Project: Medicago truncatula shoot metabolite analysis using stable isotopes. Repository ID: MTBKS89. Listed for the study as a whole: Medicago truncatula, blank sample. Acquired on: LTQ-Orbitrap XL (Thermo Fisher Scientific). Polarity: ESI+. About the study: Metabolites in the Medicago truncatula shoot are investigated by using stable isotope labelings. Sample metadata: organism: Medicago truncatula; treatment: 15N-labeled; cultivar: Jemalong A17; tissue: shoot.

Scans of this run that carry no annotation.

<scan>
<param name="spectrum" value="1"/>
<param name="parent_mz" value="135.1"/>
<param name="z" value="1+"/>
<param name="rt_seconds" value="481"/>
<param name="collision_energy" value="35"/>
<mz_values>116.9 107.0 89.0 75.1</mz_values>
<intensity_values>11 3 100 1</intensity_values>
</scan>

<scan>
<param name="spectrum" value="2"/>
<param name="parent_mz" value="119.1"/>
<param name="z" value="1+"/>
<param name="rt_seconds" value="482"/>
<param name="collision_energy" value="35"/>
<mz_values>102.0 101.0 73.0</mz_values>
<intensity_values>2 2 100</intensity_values>
</scan>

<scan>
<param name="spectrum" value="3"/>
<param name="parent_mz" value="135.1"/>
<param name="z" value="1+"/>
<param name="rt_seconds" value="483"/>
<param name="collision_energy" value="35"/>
<mz_values>116.9 107.0 88.9 75.0</mz_values>
<intensity_values>11 4 100 1</intensity_values>
</scan>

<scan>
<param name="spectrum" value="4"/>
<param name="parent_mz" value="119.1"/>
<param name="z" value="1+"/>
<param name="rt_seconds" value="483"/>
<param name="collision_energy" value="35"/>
<mz_values>102.1 101.0 73.0</mz_values>
<intensity_values>2 1 100</intensity_values>
</scan>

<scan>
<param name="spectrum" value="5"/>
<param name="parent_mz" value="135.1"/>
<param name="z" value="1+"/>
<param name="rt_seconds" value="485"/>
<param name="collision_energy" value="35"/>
<mz_values>116.9 107.0 89.0 75.1</mz_values>
<intensity_values>13 3 100 1</intensity_values>
</scan>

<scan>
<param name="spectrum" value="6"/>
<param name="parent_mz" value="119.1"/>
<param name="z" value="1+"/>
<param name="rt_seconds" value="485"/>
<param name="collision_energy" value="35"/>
<mz_values>102.1 101.0 73.1</mz_values>
<intensity_values>1 1 100</intensity_values>
</scan>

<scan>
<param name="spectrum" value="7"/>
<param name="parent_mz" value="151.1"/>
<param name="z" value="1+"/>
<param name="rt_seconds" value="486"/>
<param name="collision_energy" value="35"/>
<mz_values>134.1 133.0 123.0 110.0 109.2 107.1 105.0 103.1 89.0 57.0</mz_values>
<intensity_values>1 100 1 3 2 2 34 1 2 1</intensity_values>
</scan>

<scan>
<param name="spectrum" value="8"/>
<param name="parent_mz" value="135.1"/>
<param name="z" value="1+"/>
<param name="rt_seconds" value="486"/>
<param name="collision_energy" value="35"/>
<mz_values>116.9 107.1 89.0 88.1 75.0</mz_values>
<intensity_values>10 4 100 2 1</intensity_values>
</scan>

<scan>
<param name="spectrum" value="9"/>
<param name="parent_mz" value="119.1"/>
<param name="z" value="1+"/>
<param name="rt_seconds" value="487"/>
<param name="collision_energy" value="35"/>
<mz_values>102.0 101.0 73.0</mz_values>
<intensity_values>2 1 100</intensity_values>
</scan>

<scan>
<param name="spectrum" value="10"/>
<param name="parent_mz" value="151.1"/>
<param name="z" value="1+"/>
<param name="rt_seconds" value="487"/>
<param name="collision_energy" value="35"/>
<mz_values>134.1 133.0 123.0 110.1 109.1 107.0 105.0 103.0 89.1</mz_values>
<intensity_values>2 100 1 3 2 1 35 1 2</intensity_values>
</scan>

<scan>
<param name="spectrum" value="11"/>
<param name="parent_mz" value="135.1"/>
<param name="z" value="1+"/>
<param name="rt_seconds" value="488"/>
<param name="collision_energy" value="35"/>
<mz_values>116.9 107.0 89.0 75.1</mz_values>
<intensity_values>11 4 100 1</intensity_values>
</scan>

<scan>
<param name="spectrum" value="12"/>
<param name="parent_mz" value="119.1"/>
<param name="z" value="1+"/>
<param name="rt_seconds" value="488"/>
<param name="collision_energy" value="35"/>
<mz_values>102.0 101.0 73.0</mz_values>
<intensity_values>2 1 100</intensity_values>
</scan>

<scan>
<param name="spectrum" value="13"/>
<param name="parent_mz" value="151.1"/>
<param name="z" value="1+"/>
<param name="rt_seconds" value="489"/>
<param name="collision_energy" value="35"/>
<mz_values>134.1 133.0 123.1 110.0 109.0 107.1 105.0 103.1 89.1</mz_values>
<intensity_values>2 100 1 3 2 1 37 1 2</intensity_values>
</scan>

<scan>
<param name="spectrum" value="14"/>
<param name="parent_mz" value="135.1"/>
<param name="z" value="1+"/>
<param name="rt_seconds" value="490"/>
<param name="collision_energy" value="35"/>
<mz_values>117.0 107.0 88.9 75.0</mz_values>
<intensity_values>11 5 100 1</intensity_values>
</scan>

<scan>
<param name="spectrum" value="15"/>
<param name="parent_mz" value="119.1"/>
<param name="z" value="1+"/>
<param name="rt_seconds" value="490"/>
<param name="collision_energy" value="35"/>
<mz_values>102.0 101.0 73.0</mz_values>
<intensity_values>2 2 100</intensity_values>
</scan>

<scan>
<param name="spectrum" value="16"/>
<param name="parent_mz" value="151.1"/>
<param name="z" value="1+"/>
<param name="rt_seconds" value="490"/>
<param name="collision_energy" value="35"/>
<mz_values>134.1 133.0 123.1 110.1 109.1 107.0 105.0 103.0 89.0 56.9</mz_values>
<intensity_values>2 100 1 3 1 1 36 2 2 1</intensity_values>
</scan>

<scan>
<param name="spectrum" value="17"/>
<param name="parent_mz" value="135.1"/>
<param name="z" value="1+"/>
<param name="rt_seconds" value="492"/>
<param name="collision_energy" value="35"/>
<mz_values>117.0 107.0 89.0 75.0</mz_values>
<intensity_values>11 4 100 1</intensity_values>
</scan>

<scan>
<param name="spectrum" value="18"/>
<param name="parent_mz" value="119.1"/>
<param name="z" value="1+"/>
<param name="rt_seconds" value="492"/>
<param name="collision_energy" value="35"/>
<mz_values>102.1 100.9 74.9 72.9</mz_values>
<intensity_values>3 2 1 100</intensity_values>
</scan>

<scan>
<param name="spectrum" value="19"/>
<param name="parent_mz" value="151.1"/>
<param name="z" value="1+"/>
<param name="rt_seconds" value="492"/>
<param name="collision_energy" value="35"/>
<mz_values>134.1 133.0 123.0 110.1 109.0 107.1 105.0 103.1 89.0 57.0</mz_values>
<intensity_values>2 100 1 3 1 1 35 2 2 1</intensity_values>
</scan>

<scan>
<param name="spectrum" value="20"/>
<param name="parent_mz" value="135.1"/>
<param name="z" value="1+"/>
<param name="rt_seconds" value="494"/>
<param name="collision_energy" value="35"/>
<mz_values>116.9 107.0 89.0</mz_values>
<intensity_values>11 5 100</intensity_values>
</scan>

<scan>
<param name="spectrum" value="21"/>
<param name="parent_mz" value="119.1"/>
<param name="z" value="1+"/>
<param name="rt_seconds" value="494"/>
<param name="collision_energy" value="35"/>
<mz_values>102.0 101.0 74.9 73.0</mz_values>
<intensity_values>3 3 1 100</intensity_values>
</scan>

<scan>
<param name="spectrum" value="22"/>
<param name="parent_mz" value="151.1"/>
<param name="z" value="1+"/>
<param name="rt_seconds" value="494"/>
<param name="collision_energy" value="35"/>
<mz_values>134.1 133.0 123.1 110.0 109.1 107.1 105.0 103.1 89.1 57.0</mz_values>
<intensity_values>1 100 1 3 1 1 34 1 1 1</intensity_values>
</scan>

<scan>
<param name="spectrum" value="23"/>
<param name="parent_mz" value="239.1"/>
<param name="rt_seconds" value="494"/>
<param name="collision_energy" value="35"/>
<mz_values>223.2 221.1 211.1 210.2 209.3 203.1 197.2 196.1 193.1 181.1 177.2 163.0 145.0 127.0</mz_values>
<intensity_values>3 100 4 6 3 26 2 3 2 2 2 26 7 2</intensity_values>
</scan>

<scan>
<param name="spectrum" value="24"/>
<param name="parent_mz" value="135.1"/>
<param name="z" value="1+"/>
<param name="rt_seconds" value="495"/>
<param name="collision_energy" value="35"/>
<mz_values>124.4 123.4 118.0 117.0 115.8 107.1 93.1 90.0 89.0 88.0</mz_values>
<intensity_values>3 1 2 15 5 6 1 4 100 30</intensity_values>
</scan>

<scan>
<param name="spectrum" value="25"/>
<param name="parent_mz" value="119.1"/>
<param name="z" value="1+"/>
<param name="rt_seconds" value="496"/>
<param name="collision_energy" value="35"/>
<mz_values>102.0 101.0 74.9 73.0</mz_values>
<intensity_values>3 3 1 100</intensity_values>
</scan>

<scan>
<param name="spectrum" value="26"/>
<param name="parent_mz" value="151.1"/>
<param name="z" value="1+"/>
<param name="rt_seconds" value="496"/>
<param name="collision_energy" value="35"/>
<mz_values>134.0 133.0 123.1 110.1 109.1 105.0 103.0 89.1</mz_values>
<intensity_values>2 100 1 3 1 35 1 2</intensity_values>
</scan>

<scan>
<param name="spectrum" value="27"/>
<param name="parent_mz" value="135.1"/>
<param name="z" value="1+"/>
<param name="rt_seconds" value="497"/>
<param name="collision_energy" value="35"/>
<mz_values>124.4 117.9 117.0 115.7 107.1 89.9 89.0 88.0 75.1</mz_values>
<intensity_values>3 2 15 6 6 3 100 27 1</intensity_values>
</scan>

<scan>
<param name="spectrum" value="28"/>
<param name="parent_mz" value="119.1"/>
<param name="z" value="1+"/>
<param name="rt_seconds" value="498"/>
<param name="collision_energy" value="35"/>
<mz_values>102.1 101.0 74.9 73.0</mz_values>
<intensity_values>3 3 1 100</intensity_values>
</scan>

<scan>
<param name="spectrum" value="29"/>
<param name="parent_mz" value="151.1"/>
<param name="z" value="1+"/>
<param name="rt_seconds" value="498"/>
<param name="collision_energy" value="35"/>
<mz_values>134.1 133.0 123.1 110.1 109.1 107.0 105.0 103.1 89.1 56.9</mz_values>
<intensity_values>2 100 1 3 2 1 35 1 2 1</intensity_values>
</scan>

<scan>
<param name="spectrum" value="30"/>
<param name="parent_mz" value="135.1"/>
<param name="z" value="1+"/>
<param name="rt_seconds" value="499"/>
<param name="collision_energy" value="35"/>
<mz_values>124.4 118.0 117.0 115.8 114.4 107.0 90.0 89.0 88.0 87.2 75.0 71.1</mz_values>
<intensity_values>3 2 16 6 1 6 3 100 27 1 2 1</intensity_values>
</scan>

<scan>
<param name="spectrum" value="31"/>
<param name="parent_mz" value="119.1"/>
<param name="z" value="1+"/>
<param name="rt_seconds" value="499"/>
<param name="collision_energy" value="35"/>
<mz_values>101.9 100.9 75.0 73.0</mz_values>
<intensity_values>4 3 1 100</intensity_values>
</scan>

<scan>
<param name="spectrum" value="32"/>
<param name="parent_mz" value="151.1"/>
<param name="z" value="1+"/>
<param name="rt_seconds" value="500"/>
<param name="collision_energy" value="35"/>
<mz_values>134.1 133.0 123.1 110.0 109.1 105.0 103.1 89.0</mz_values>
<intensity_values>1 100 1 3 2 30 1 2</intensity_values>
</scan>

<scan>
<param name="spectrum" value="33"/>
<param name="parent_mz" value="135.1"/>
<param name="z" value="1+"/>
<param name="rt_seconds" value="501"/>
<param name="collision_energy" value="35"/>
<mz_values>124.4 118.0 117.0 115.7 107.0 93.1 90.1 89.0 87.9 75.0 71.0</mz_values>
<intensity_values>2 2 15 5 6 1 3 100 24 1 1</intensity_values>
</scan>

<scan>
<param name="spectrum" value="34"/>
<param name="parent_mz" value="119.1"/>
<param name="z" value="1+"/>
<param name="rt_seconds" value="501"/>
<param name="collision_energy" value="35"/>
<mz_values>102.0 101.0 75.0 73.1</mz_values>
<intensity_values>3 2 1 100</intensity_values>
</scan>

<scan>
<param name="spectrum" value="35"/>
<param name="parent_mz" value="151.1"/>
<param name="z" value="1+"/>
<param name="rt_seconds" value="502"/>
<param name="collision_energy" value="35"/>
<mz_values>134.1 133.0 110.1 109.2 107.1 105.0 103.0 89.0 56.9</mz_values>
<intensity_values>2 100 3 2 1 35 2 2 1</intensity_values>
</scan>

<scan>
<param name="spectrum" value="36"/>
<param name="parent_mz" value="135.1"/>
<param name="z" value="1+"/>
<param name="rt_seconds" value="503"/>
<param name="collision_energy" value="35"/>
<mz_values>124.4 118.0 117.0 115.9 114.5 107.0 93.1 90.0 89.0 88.0 74.9</mz_values>
<intensity_values>1 2 14 5 1 7 1 4 100 31 2</intensity_values>
</scan>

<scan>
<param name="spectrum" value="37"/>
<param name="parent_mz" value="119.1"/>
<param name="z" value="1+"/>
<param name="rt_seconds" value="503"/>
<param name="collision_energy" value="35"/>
<mz_values>102.0 101.0 75.0 73.0</mz_values>
<intensity_values>4 3 1 100</intensity_values>
</scan>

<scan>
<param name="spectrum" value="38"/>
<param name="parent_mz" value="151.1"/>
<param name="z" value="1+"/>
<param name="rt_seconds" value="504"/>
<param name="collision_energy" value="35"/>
<mz_values>134.1 133.0 123.2 110.0 109.1 107.1 105.0 103.0 89.0</mz_values>
<intensity_values>2 100 2 5 2 1 36 1 3</intensity_values>
</scan>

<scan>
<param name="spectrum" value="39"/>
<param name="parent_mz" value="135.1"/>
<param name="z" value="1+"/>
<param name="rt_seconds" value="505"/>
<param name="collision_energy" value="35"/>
<mz_values>124.4 118.0 117.0 115.8 107.1 92.9 90.0 88.9 87.9</mz_values>
<intensity_values>1 2 14 5 7 1 4 100 23</intensity_values>
</scan>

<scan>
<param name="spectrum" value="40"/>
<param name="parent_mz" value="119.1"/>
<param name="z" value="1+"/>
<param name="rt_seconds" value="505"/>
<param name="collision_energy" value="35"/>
<mz_values>102.1 101.0 74.9 73.0</mz_values>
<intensity_values>4 3 2 100</intensity_values>
</scan>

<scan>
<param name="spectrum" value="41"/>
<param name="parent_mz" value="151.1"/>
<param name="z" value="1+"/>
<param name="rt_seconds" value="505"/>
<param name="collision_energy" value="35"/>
<mz_values>134.0 133.0 123.1 110.1 109.1 107.1 105.0 103.0 89.1</mz_values>
<intensity_values>2 100 2 5 3 1 35 1 2</intensity_values>
</scan>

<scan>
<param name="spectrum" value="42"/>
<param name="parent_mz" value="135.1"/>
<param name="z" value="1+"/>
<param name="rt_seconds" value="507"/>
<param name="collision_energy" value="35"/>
<mz_values>124.4 118.0 117.0 115.8 114.4 107.0 93.2 89.9 88.9 87.9 87.3 75.0</mz_values>
<intensity_values>3 2 15 4 1 6 1 4 100 22 1 1</intensity_values>
</scan>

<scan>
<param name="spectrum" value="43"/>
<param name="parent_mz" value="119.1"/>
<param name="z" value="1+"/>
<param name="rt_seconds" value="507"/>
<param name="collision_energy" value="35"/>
<mz_values>102.0 100.9 91.1 74.9 73.0</mz_values>
<intensity_values>6 4 1 2 100</intensity_values>
</scan>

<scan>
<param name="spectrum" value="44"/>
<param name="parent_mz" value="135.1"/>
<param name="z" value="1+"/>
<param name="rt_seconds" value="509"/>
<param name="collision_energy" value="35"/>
<mz_values>118.0 117.0 115.7 107.0 93.0 90.0 89.0 88.0 87.1 71.0</mz_values>
<intensity_values>2 15 5 6 2 3 100 25 1 1</intensity_values>
</scan>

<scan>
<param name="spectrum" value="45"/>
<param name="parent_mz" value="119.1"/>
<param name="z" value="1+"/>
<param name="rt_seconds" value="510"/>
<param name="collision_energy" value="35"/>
<mz_values>102.0 101.0 91.0 90.1 75.0 73.0 60.1</mz_values>
<intensity_values>6 4 2 1 3 100 1</intensity_values>
</scan>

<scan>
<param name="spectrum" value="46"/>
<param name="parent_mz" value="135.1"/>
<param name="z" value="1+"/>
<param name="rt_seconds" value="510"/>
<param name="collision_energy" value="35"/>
<mz_values>124.4 117.9 117.0 115.9 107.0 93.1 90.0 89.0 88.0 75.1 71.1</mz_values>
<intensity_values>3 2 14 5 6 1 3 100 26 1 2</intensity_values>
</scan>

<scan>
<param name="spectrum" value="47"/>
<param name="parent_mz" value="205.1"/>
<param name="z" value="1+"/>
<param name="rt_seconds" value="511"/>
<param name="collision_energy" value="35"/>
<mz_values>189.2 188.0 183.0 164.9 162.2 160.0 145.0 144.1 121.1 120.1 119.0 103.0 75.1 74.0</mz_values>
<intensity_values>12 100 5 4 5 47 7 91 32 5 4 26 39 4</intensity_values>
</scan>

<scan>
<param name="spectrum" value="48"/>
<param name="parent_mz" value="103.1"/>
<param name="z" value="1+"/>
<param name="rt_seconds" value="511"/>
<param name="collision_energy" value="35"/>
<mz_values>90.7 86.0 85.0 81.8 75.0 60.0 57.0</mz_values>
<intensity_values>11 2 37 15 100 48 4</intensity_values>
</scan>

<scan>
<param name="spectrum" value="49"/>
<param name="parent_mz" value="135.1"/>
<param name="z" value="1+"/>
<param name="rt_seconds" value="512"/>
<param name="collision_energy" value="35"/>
<mz_values>124.4 118.0 117.0 116.1 115.4 107.0 93.0 90.1 89.0 88.0 75.1 71.1</mz_values>
<intensity_values>1 2 16 4 2 6 2 3 100 24 1 1</intensity_values>
</scan>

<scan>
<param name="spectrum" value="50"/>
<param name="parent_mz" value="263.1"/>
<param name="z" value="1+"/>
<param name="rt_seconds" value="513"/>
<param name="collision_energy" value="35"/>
<mz_values>246.2 245.1 235.0 219.1 217.1 205.1 202.1 199.1 183.1 156.1 155.0 120.1 102.0 100.0</mz_values>
<intensity_values>27 100 16 63 32 15 50 26 38 21 22 49 20 11</intensity_values>
</scan>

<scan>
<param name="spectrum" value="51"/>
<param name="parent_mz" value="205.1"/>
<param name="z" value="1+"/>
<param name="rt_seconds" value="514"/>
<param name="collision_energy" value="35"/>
<mz_values>189.0 188.0 183.0 162.2 160.0 145.2 144.1 121.0 119.1 115.9 103.1 102.5 75.0 74.0</mz_values>
<intensity_values>8 94 3 6 55 9 100 35 3 3 22 5 45 5</intensity_values>
</scan>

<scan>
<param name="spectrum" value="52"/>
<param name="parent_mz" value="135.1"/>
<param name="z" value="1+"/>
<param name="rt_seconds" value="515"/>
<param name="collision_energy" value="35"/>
<mz_values>116.9 106.9 89.0 75.0</mz_values>
<intensity_values>13 5 100 1</intensity_values>
</scan>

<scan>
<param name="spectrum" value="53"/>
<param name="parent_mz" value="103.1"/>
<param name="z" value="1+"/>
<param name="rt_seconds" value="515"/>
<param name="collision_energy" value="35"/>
<mz_values>90.7 86.0 85.0 81.8 75.0 61.0 59.9 57.0</mz_values>
<intensity_values>8 2 35 15 100 1 50 5</intensity_values>
</scan>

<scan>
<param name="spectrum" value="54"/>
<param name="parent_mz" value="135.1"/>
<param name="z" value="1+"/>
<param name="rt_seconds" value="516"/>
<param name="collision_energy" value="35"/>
<mz_values>116.9 107.0 93.0 89.0</mz_values>
<intensity_values>13 6 1 100</intensity_values>
</scan>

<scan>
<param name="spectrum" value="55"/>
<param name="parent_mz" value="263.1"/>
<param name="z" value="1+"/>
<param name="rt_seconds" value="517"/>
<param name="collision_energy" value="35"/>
<mz_values>246.1 245.1 234.9 219.2 217.0 205.1 202.1 199.1 183.1 156.1 155.1 128.0 120.0 102.1</mz_values>
<intensity_values>22 100 16 49 26 13 51 17 31 17 20 10 54 21</intensity_values>
</scan>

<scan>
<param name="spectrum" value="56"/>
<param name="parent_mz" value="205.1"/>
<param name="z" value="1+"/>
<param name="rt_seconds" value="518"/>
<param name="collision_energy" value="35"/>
<mz_values>189.1 188.1 162.2 160.2 159.4 145.2 144.1 121.0 120.0 119.1 103.0 102.3 75.1 74.0</mz_values>
<intensity_values>8 98 5 49 10 10 100 38 4 4 23 3 47 5</intensity_values>
</scan>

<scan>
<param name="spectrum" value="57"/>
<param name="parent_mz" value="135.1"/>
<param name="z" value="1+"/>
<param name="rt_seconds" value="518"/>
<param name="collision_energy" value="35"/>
<mz_values>116.9 107.0 93.2 89.0 75.0</mz_values>
<intensity_values>13 7 1 100 1</intensity_values>
</scan>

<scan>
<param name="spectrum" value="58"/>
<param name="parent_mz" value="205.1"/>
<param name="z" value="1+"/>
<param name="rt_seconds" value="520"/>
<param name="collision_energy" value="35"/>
<mz_values>189.1 188.1 162.1 160.2 159.5 145.1 144.0 121.1 120.0 119.1 103.0 102.2 75.1 74.1</mz_values>
<intensity_values>10 100 6 31 13 6 89 31 4 3 24 3 43 5</intensity_values>
</scan>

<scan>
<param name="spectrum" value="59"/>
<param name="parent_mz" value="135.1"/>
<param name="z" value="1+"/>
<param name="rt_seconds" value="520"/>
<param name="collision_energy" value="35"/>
<mz_values>116.9 107.0 89.0 75.0</mz_values>
<intensity_values>13 5 100 1</intensity_values>
</scan>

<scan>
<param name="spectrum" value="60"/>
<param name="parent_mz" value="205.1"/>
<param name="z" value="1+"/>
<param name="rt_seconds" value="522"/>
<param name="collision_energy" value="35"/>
<mz_values>189.1 188.0 162.2 160.1 159.5 145.0 144.1 121.1 120.2 119.0 103.0 102.1 75.0 74.0</mz_values>
<intensity_values>12 99 6 47 10 9 100 36 4 4 28 3 46 6</intensity_values>
</scan>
